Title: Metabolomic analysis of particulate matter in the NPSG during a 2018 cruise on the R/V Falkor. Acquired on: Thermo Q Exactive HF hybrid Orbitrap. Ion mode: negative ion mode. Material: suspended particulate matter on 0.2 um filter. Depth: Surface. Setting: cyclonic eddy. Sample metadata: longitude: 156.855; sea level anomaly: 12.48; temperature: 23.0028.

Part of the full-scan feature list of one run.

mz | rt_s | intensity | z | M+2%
609.790 | 1284 | 6.4e5 | - | -
454.352 | 1284 | 5.7e5 | - | -
506.832 | 1285 | 2.6e7 | - | -
718.762 | 1285 | 1.2e7 | - | -
80.011 | 1285 | 5.9e6 | - | -
362.891 | 1285 | 2.5e6 | 1 | -
350.870 | 1285 | 2.3e6 | - | -
402.885 | 1285 | 1.7e6 | - | -
468.856 | 1285 | 1.6e6 | - | -
620.784 | 1285 | 1.3e6 | - | -
378.886 | 1285 | 1.2e6 | - | -
150.962 | 1285 | 1.2e6 | - | -
739.260 | 1285 | 1.0e6 | - | -
480.853 | 1285 | 9.1e5 | - | -
621.817 | 1285 | 7.3e5 | - | -
716.789 | 1285 | 6.3e5 | - | -
270.929 | 1285 | 5.8e5 | - | -
268.925 | 1286 | 3.2e7 | - | -
484.851 | 1286 | 4.8e6 | 1 | 4
190.954 | 1286 | 3.8e6 | - | -
256.927 | 1286 | 3.1e6 | - | -
693.762 | 1286 | 1.0e6 | - | -
356.904 | 1286 | 9.2e5 | - | -
128.979 | 1286 | 5.8e5 | - | -
228.932 | 1287 | 1.1e8 | 1 | 1
162.959 | 1287 | 9.9e7 | 1 | -
184.967 | 1287 | 7.3e6 | - | -
202.952 | 1287 | 4.1e6 | - | -
244.906 | 1287 | 2.4e6 | - | -
590.816 | 1287 | 1.3e6 | - | -
61.996 | 1287 | 9.3e5 | - | -
60.967 | 1287 | 7.0e5 | - | -
771.744 | 1288 | 4.8e6 | - | -
375.869 | 1288 | 2.3e6 | 1 | -
666.281 | 1288 | 1.9e6 | - | -
456.835 | 1288 | 1.6e6 | - | -
707.769 | 1288 | 1.5e6 | - | -
507.836 | 1288 | 1.5e6 | 1 | -
686.779 | 1288 | 7.5e5 | - | -
190.943 | 1288 | 6.0e5 | - | -
400.868 | 1289 | 1.2e8 | 1 | 1
440.861 | 1289 | 3.6e7 | 1 | -
612.797 | 1289 | 3.4e7 | 1 | 2
546.825 | 1289 | 1.4e7 | 1 | -
559.815 | 1289 | 1.2e7 | - | -
579.811 | 1289 | 7.4e6 | 1 | -
314.900 | 1289 | 5.2e6 | - | -
654.788 | 1289 | 4.0e6 | - | -
355.873 | 1289 | 2.6e6 | - | -
522.807 | 1289 | 1.3e6 | - | -
148.051 | 1289 | 1.0e6 | - | -
562.799 | 1289 | 9.9e5 | - | -
100.000 | 1289 | 8.7e5 | - | -
726.749 | 1289 | 8.2e5 | - | -
120.056 | 1289 | 8.0e5 | - | -
749.761 | 1289 | 7.8e5 | - | -
461.837 | 1289 | 6.4e5 | - | -
799.727 | 1289 | 5.9e5 | - | -
632.793 | 1289 | 8.3e6 | 1 | -
348.388 | 1289 | 3.8e6 | 1 | -
408.855 | 1289 | 3.5e6 | - | -
643.797 | 1289 | 1.0e6 | - | -
61.115 | 1289 | 7.7e5 | - | -
826.732 | 1289 | 7.0e5 | - | -
655.289 | 1289 | 6.2e5 | - | -
334.896 | 1290 | 7.8e7 | 1 | -
294.904 | 1290 | 7.4e7 | 1 | 2
347.886 | 1290 | 4.7e7 | - | -
367.882 | 1290 | 4.5e7 | 1 | -
100.984 | 1290 | 3.0e7 | 1 | -
144.974 | 1290 | 1.7e7 | - | -
665.780 | 1290 | 1.2e7 | - | -
685.775 | 1290 | 7.7e6 | - | -
312.914 | 1290 | 6.7e6 | - | -
140.977 | 1290 | 5.8e6 | - | -
453.851 | 1290 | 5.8e6 | - | -
738.758 | 1290 | 5.7e6 | - | -
62.996 | 1290 | 5.7e6 | - | -
401.370 | 1290 | 4.7e6 | 1 | -
368.384 | 1290 | 4.0e6 | 2 | -
791.740 | 1290 | 3.9e6 | - | -
526.828 | 1290 | 3.3e6 | - | -
416.842 | 1290 | 2.8e6 | - | -
613.299 | 1290 | 2.2e6 | - | -
145.983 | 1290 | 1.7e6 | - | -
271.938 | 1290 | 1.5e6 | - | -
719.765 | 1290 | 1.4e6 | - | -
205.965 | 1290 | 1.4e6 | - | -
295.405 | 1290 | 1.2e6 | - | -
161.975 | 1290 | 9.1e5 | - | -
311.930 | 1290 | 8.9e5 | - | -
60.983 | 1290 | 8.8e5 | - | -
165.973 | 1290 | 7.6e5 | - | -
802.741 | 1291 | 2.2e6 | - | -
